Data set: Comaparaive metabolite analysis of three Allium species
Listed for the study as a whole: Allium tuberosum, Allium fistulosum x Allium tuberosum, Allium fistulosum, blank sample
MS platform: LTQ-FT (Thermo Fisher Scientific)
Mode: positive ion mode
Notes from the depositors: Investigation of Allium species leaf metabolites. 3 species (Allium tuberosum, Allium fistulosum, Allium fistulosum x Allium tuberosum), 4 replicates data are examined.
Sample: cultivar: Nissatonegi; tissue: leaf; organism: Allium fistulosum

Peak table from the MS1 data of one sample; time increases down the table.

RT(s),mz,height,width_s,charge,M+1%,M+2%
3085,1271.688,1.1e4,29,-,-,-
3087,382.030,3.3e4,47,-,-,-
3087,609.313,1.8e4,21,-,-,-
3087,810.454,1.1e4,25,-,-,-
3091,935.575,2.5e4,27,-,-,-
3091,1124.726,2.1e4,54,-,-,-
3091,926.249,1.1e4,19,-,-,-
3093,371.102,3.9e4,31,-,-,-
3093,589.485,3.3e4,23,-,-,-
3093,537.160,2.9e4,62,-,-,-
3093,611.159,2.4e4,71,-,-,-
3093,630.183,1.6e4,78,-,-,-
3093,716.215,1.2e4,21,-,-,-
3095,930.620,5.2e4,25,1,53,-
3095,554.169,4.5e4,217,-,-,-
3095,742.198,3.8e4,232,1,74,-
3095,1267.719,2.2e4,14,-,-,-
3095,751.539,2.0e4,21,-,-,-
3095,537.167,1.1e4,23,-,-,-
3097,641.574,1.8e4,17,-,-,-
3097,612.211,1.2e4,21,-,-,-
3097,718.214,1.1e4,21,-,-,-
3099,815.217,3.0e4,216,-,-,-
3099,470.359,2.6e4,39,-,-,-
3099,1140.626,2.1e4,45,-,-,-
3099,519.132,2.0e4,12,-,-,-
3099,608.270,1.6e4,25,-,-,-
3099,610.214,1.5e4,115,-,-,-
3099,629.184,1.4e4,55,-,-,-
3099,613.179,1.4e4,23,-,-,-
3099,1102.670,1.3e4,80,-,-,-
3101,702.202,3.5e4,223,-,-,-
3103,556.175,8.3e4,404,-,-,-
3105,308.001,5.1e4,66,-,-,-
3105,607.267,4.3e4,14,-,-,-
3105,609.240,2.6e4,144,-,-,-
3105,965.255,2.2e4,25,1,60,-
3107,614.487,1.8e4,39,-,-,-
3107,701.401,1.7e4,58,-,-,-
3107,569.192,1.6e4,29,-,-,-
